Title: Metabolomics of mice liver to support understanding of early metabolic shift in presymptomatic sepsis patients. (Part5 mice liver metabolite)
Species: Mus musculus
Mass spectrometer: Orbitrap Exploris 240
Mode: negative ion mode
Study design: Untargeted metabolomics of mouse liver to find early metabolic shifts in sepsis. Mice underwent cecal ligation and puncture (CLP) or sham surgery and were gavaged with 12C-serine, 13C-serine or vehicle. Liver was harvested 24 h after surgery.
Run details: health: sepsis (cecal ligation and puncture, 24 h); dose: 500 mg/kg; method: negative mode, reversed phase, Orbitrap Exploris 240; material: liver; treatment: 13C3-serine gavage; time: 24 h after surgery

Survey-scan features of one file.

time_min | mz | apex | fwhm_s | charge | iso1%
8.51 | 227.894 | 7.3e5 | 59 | - | -
8.51 | 201.889 | 3.9e5 | 56 | - | -
8.52 | 217.866 | 8.5e5 | 57 | - | -
8.52 | 224.896 | 5.0e5 | 56 | - | -
8.52 | 234.924 | 4.9e5 | 56 | - | -
8.53 | 68.996 | 1.2e6 | 7 | - | -
8.54 | 326.830 | 3.3e5 | 68 | - | -
8.56 | 297.153 | 2.3e6 | 8 | 1 | 16
8.58 | 68.996 | 1.3e6 | 9 | - | -
8.64 | 192.993 | 3.6e5 | 59 | - | -
8.69 | 225.897 | 2.3e6 | 58 | - | -
8.69 | 215.868 | 1.3e6 | 57 | - | -
8.69 | 125.873 | 1.2e6 | 20 | - | -
8.73 | 146.939 | 1.3e6 | 159 | - | -
8.75 | 148.879 | 3.7e5 | 56 | - | -
8.80 | 112.986 | 5.2e6 | 7 | 1 | 2
8.80 | 823.619 | 3.1e6 | 3 | 1 | 54
8.80 | 525.299 | 2.6e6 | 3 | 1 | 29
8.80 | 68.996 | 2.5e6 | 10 | - | -
8.80 | 474.301 | 1.3e6 | 3 | 1 | 26
8.80 | 447.282 | 1.3e6 | 3 | 1 | 27
8.80 | 202.079 | 1.1e6 | 4 | 1 | 14
8.80 | 845.600 | 9.7e5 | 3 | 1 | 53
8.80 | 547.281 | 6.8e5 | 5 | 1 | 26
8.80 | 102.949 | 4.6e5 | 37 | - | -
8.80 | 552.234 | 4.1e5 | 3 | 1 | 41
8.80 | 540.234 | 3.9e5 | 3 | 1 | 46
8.80 | 912.507 | 3.5e5 | 3 | 1 | 79
8.81 | 411.305 | 2.4e7 | 3 | 1 | 27
8.81 | 457.311 | 2.0e7 | 3 | 1 | 28
8.81 | 479.293 | 2.1e6 | 4 | 1 | 29
8.81 | 511.230 | 9.5e5 | 3 | 1 | 39
8.81 | 723.482 | 6.5e5 | 3 | 1 | 51
8.81 | 876.530 | 6.2e5 | 3 | 1 | 53
8.81 | 470.288 | 5.5e5 | 3 | 1 | 23
8.81 | 625.224 | 4.7e5 | 5 | 1 | 35
8.81 | 536.171 | 4.6e5 | 5 | - | -
8.81 | 657.161 | 4.2e5 | 5 | 1 | 34
8.82 | 556.228 | 1.8e6 | 5 | 1 | 55
8.82 | 546.199 | 8.4e5 | 5 | 1 | 36
8.85 | 309.174 | 3.5e6 | 3 | 1 | 16
8.93 | 532.020 | 1.5e6 | 3 | 1 | 35
8.93 | 521.991 | 5.8e5 | 3 | 1 | 33
8.95 | 125.873 | 1.4e6 | 9 | 1 | 3
8.96 | 311.169 | 4.3e6 | 6 | 1 | 20
8.96 | 68.996 | 1.3e6 | 3 | - | -
9.04 | 68.996 | 1.5e6 | 5 | - | -
9.05 | 353.200 | 2.3e6 | 3 | 1 | 18
9.08 | 393.250 | 4.2e5 | 5 | 1 | 23
9.08 | 102.949 | 3.9e5 | 63 | - | -
9.09 | 68.996 | 1.5e6 | 9 | - | -
9.09 | 436.132 | 7.7e5 | 5 | 1 | 21
9.09 | 446.161 | 7.4e5 | 5 | 1 | 20
9.09 | 472.109 | 5.0e5 | 4 | 1 | 19
9.16 | 135.902 | 2.5e6 | 66 | - | -
9.17 | 421.227 | 4.2e6 | 4 | 1 | 24
9.19 | 397.227 | 1.2e6 | 4 | 1 | 22
9.20 | 100.934 | 1.2e7 | 3 | - | -
9.20 | 144.923 | 2.9e6 | 3 | 1 | 1
9.20 | 129.936 | 1.9e6 | 5 | - | -
9.20 | 200.859 | 1.9e6 | 5 | - | -
9.20 | 101.934 | 1.3e6 | 3 | - | -
9.20 | 173.926 | 8.0e5 | 5 | - | -
9.20 | 115.921 | 7.7e5 | 3 | - | -
9.20 | 98.939 | 5.6e5 | 3 | - | -
9.20 | 85.947 | 4.9e5 | 5 | - | -
9.20 | 116.928 | 3.9e5 | 3 | - | -
9.20 | 212.911 | 3.4e5 | 3 | - | -
9.20 | 99.926 | 3.3e5 | 3 | - | -
9.20 | 145.924 | 3.3e5 | 3 | - | -
9.26 | 112.986 | 3.3e6 | 64 | - | -
9.26 | 68.996 | 1.6e6 | 10 | - | -
9.26 | 398.072 | 5.6e5 | 3 | 1 | 18
9.27 | 441.253 | 8.2e5 | 4 | 1 | 24
9.27 | 408.101 | 3.9e5 | 3 | - | -
9.29 | 394.890 | 4.3e5 | 165 | - | -
9.35 | 485.279 | 4.9e5 | 4 | 1 | 23
9.39 | 100.934 | 1.2e7 | 3 | - | -
9.39 | 144.923 | 3.0e6 | 3 | - | -
9.39 | 101.934 | 1.5e6 | 3 | - | -
9.39 | 200.859 | 1.1e6 | 3 | - | -
9.39 | 115.921 | 8.6e5 | 3 | - | -
9.39 | 85.947 | 6.0e5 | 3 | - | -
9.39 | 98.939 | 5.8e5 | 3 | - | -
9.39 | 352.854 | 5.5e5 | 5 | - | -
9.39 | 116.928 | 4.0e5 | 3 | - | -
9.39 | 99.926 | 3.6e5 | 3 | - | -
9.39 | 145.924 | 3.3e5 | 3 | - | -
9.41 | 293.179 | 1.9e6 | 4 | 1 | 17
9.41 | 529.306 | 3.5e5 | 3 | 2 | 106
9.44 | 325.184 | 4.5e6 | 7 | 1 | 21
9.48 | 68.996 | 1.5e6 | 10 | - | -
9.61 | 125.873 | 1.4e6 | 38 | - | -
9.61 | 200.859 | 6.0e5 | 3 | - | -
9.62 | 68.996 | 1.4e6 | 12 | - | -
9.78 | 68.996 | 1.3e6 | 7 | - | -
9.94 | 337.206 | 6.3e5 | 4 | 1 | 23
9.97 | 612.331 | 6.6e5 | 4 | 1 | 40
9.98 | 606.039 | 4.3e5 | 4 | 1 | 42
10.03 | 339.200 | 2.1e6 | 7 | 1 | 20
10.03 | 564.331 | 1.6e6 | 5 | 1 | 31
10.03 | 588.331 | 5.6e5 | 5 | 1 | 34
10.04 | 112.986 | 3.1e6 | 50 | - | -
10.04 | 68.996 | 1.5e6 | 22 | - | -
10.05 | 102.949 | 4.0e5 | 51 | - | -
10.09 | 135.902 | 2.5e6 | 15 | - | -
10.23 | 135.902 | 2.3e6 | 4 | 1 | 1
10.25 | 381.232 | 4.0e5 | 4 | 1 | 25
10.26 | 125.873 | 1.4e6 | 39 | - | -
10.33 | 68.996 | 1.2e6 | 9 | - | -
10.41 | 100.934 | 1.4e7 | 3 | - | -
10.41 | 144.923 | 4.1e6 | 3 | - | -
10.41 | 200.859 | 3.4e6 | 4 | - | -
10.41 | 129.936 | 2.2e6 | 3 | 1 | 2
10.41 | 101.934 | 1.6e6 | 3 | - | -
10.41 | 352.853 | 1.2e6 | 3 | - | -
10.41 | 115.921 | 1.0e6 | 3 | - | -
10.41 | 529.803 | 9.5e5 | 3 | - | -
10.41 | 98.939 | 6.5e5 | 3 | - | -
10.41 | 85.947 | 6.3e5 | 3 | - | -
10.41 | 183.856 | 6.0e5 | 3 | - | -
10.41 | 212.911 | 5.4e5 | 3 | - | -
10.41 | 116.928 | 4.9e5 | 3 | - | -
10.41 | 145.924 | 4.8e5 | 3 | - | -
10.41 | 420.841 | 4.4e5 | 3 | - | -
10.41 | 99.926 | 4.3e5 | 3 | - | -
10.41 | 132.923 | 3.9e5 | 4 | - | -
10.41 | 338.874 | 3.8e5 | 3 | - | -
10.41 | 515.823 | 3.4e5 | 5 | - | -
10.51 | 100.934 | 4.8e6 | 3 | - | -
10.51 | 135.902 | 3.0e6 | 24 | - | -
10.51 | 144.923 | 1.5e6 | 3 | - | -
10.51 | 125.873 | 1.4e6 | 16 | - | -
10.51 | 101.934 | 5.5e5 | 3 | - | -
10.51 | 529.803 | 4.0e5 | 3 | - | -
10.51 | 115.921 | 3.6e5 | 3 | - | -
10.58 | 68.996 | 1.3e6 | 22 | - | -
10.73 | 100.934 | 8.3e6 | 3 | - | -
10.73 | 135.902 | 2.6e6 | 9 | - | -
10.73 | 144.923 | 2.2e6 | 3 | - | -
10.73 | 101.934 | 8.5e5 | 3 | - | -
10.73 | 200.859 | 6.0e5 | 3 | - | -
10.73 | 115.921 | 5.0e5 | 3 | - | -
10.73 | 98.939 | 4.0e5 | 3 | - | -
10.73 | 116.929 | 3.7e5 | 3 | - | -
10.73 | 99.926 | 3.4e5 | 3 | - | -
10.83 | 68.996 | 1.2e6 | 5 | - | -
10.84 | 112.986 | 2.7e6 | 5 | - | -
10.86 | 100.934 | 7.8e6 | 3 | - | -
10.86 | 101.934 | 8.0e5 | 3 | - | -
10.86 | 200.859 | 7.4e5 | 3 | - | -
10.86 | 115.921 | 5.3e5 | 3 | - | -
10.86 | 98.939 | 3.6e5 | 3 | - | -
10.86 | 116.929 | 3.5e5 | 3 | - | -
10.95 | 68.996 | 1.2e6 | 9 | - | -
11.00 | 125.873 | 1.4e6 | 9 | - | -
11.02 | 112.986 | 2.9e6 | 17 | - | -
11.05 | 68.996 | 1.3e6 | 11 | - | -
11.08 | 352.853 | 5.0e5 | 4 | - | -
11.08 | 200.859 | 4.7e5 | 4 | - | -
11.11 | 100.934 | 4.0e6 | 3 | - | -
11.11 | 101.934 | 4.9e5 | 3 | - | -
11.11 | 119.908 | 3.4e5 | 3 | - | -
11.20 | 68.996 | 1.2e6 | 4 | - | -
11.33 | 102.949 | 3.8e5 | 38 | - | -
11.45 | 135.902 | 2.6e6 | 6 | - | -
11.46 | 68.996 | 1.2e6 | 25 | - | -
11.46 | 102.949 | 4.0e5 | 51 | - | -
11.60 | 200.859 | 8.5e5 | 4 | - | -
11.60 | 352.853 | 5.0e5 | 3 | - | -
11.61 | 135.902 | 2.9e6 | 30 | - | -
11.61 | 125.873 | 1.6e6 | 43 | - | -
11.67 | 112.986 | 2.7e6 | 74 | - | -
11.73 | 200.859 | 4.9e5 | 3 | - | -
11.75 | 68.996 | 1.2e6 | 12 | - | -
11.86 | 125.873 | 1.5e6 | 11 | - | -
11.95 | 68.996 | 1.2e6 | 3 | - | -
12.02 | 135.902 | 2.8e6 | 22 | - | -
12.02 | 125.873 | 1.5e6 | 7 | - | -
12.05 | 68.996 | 1.2e6 | 19 | - | -
12.20 | 125.873 | 1.4e6 | 15 | - | -
12.21 | 101.934 | 4.3e5 | 3 | - | -
12.43 | 125.873 | 1.5e6 | 7 | - | -
12.46 | 68.996 | 1.2e6 | 12 | - | -
12.52 | 125.873 | 1.4e6 | 7 | - | -
12.53 | 135.902 | 2.7e6 | 22 | - | -
12.66 | 125.873 | 1.5e6 | 15 | - | -
12.66 | 529.803 | 4.3e5 | 3 | - | -
12.84 | 135.902 | 2.9e6 | 70 | - | -
13.02 | 454.135 | 8.2e5 | 7 | 1 | 24
13.02 | 464.164 | 6.6e5 | 7 | 1 | 27
13.03 | 68.996 | 1.5e6 | 45 | - | -
13.03 | 474.193 | 3.6e5 | 6 | 1 | 22
13.19 | 125.873 | 1.5e6 | 27 | - | -
13.38 | 68.996 | 1.2e6 | 6 | - | -
13.67 | 68.996 | 1.2e6 | 9 | - | -
13.72 | 68.996 | 1.2e6 | 3 | - | -
13.76 | 125.873 | 1.5e6 | 28 | - | -
13.76 | 68.996 | 1.1e6 | 6 | - | -
13.81 | 100.934 | 1.8e7 | 3 | - | -
13.81 | 200.859 | 1.1e7 | 4 | - | -
13.81 | 144.923 | 5.6e6 | 3 | - | -
13.81 | 529.803 | 4.2e6 | 3 | - | -
13.81 | 352.854 | 3.9e6 | 3 | - | -
13.81 | 129.936 | 2.4e6 | 3 | - | -
13.81 | 101.934 | 2.2e6 | 3 | - | -
13.81 | 515.823 | 1.6e6 | 3 | - | -
13.81 | 115.921 | 1.3e6 | 3 | - | -
13.81 | 338.874 | 1.1e6 | 3 | - | -
13.81 | 183.856 | 1.0e6 | 3 | - | -
13.81 | 98.939 | 9.5e5 | 3 | - | -
13.81 | 85.947 | 7.9e5 | 3 | - | -
13.81 | 199.851 | 7.5e5 | 5 | - | -
13.81 | 212.911 | 6.8e5 | 3 | - | -
13.81 | 145.924 | 6.6e5 | 3 | - | -
13.81 | 132.923 | 5.6e5 | 4 | - | -
13.81 | 116.929 | 5.4e5 | 3 | - | -
13.81 | 99.926 | 5.1e5 | 3 | - | -
13.81 | 420.841 | 4.9e5 | 3 | - | -
13.81 | 102.932 | 4.7e5 | 5 | - | -
13.81 | 158.939 | 4.4e5 | 4 | - | -
13.81 | 259.872 | 3.7e5 | 5 | - | -
13.81 | 525.809 | 3.5e5 | 3 | 1 | 25
13.81 | 114.949 | 3.4e5 | 5 | - | -
13.81 | 134.895 | 3.4e5 | 3 | - | -
13.86 | 125.873 | 1.4e6 | 5 | - | -
13.95 | 68.996 | 1.2e6 | 12 | - | -
14.10 | 68.996 | 1.1e6 | 8 | - | -
14.13 | 135.902 | 2.8e6 | 47 | - | -
14.13 | 125.873 | 1.6e6 | 20 | - | -
14.16 | 68.996 | 1.2e6 | 5 | - | -
14.19 | 529.803 | 3.5e5 | 3 | - | -
14.33 | 125.873 | 1.5e6 | 23 | - | -
14.43 | 412.192 | 8.9e5 | 13 | 1 | 26
14.51 | 100.934 | 7.2e6 | 3 | - | -
14.51 | 144.923 | 1.9e6 | 3 | - | -
14.51 | 101.934 | 8.5e5 | 3 | - | -
14.51 | 352.853 | 6.0e5 | 3 | - | -
14.51 | 200.859 | 5.6e5 | 3 | - | -
14.51 | 115.921 | 4.9e5 | 3 | - | -
14.51 | 529.803 | 4.9e5 | 3 | - | -
14.51 | 98.939 | 3.5e5 | 3 | - | -
14.51 | 99.926 | 3.3e5 | 3 | - | -
14.52 | 119.908 | 3.5e5 | 3 | - | -
14.70 | 125.873 | 1.5e6 | 15 | - | -
14.92 | 200.859 | 5.0e6 | 2 | - | -
14.92 | 529.803 | 3.4e6 | 2 | - | -
14.92 | 352.854 | 2.7e6 | 2 | - | -
14.92 | 144.923 | 2.0e6 | 3 | - | -
14.92 | 515.823 | 1.2e6 | 2 | 1 | 16
14.92 | 338.874 | 8.5e5 | 2 | - | -
14.92 | 660.710 | 7.4e5 | 3 | - | -
14.92 | 527.808 | 6.5e5 | 3 | - | -
14.92 | 183.856 | 6.0e5 | 2 | - | -
14.92 | 201.867 | 4.5e5 | 3 | - | -
14.92 | 212.911 | 4.0e5 | 2 | - | -
14.92 | 350.858 | 3.7e5 | 3 | - | -
14.92 | 199.851 | 3.6e5 | 2 | - | -
14.93 | 420.841 | 4.2e5 | 5 | - | -
14.97 | 68.996 | 1.0e6 | 5 | - | -
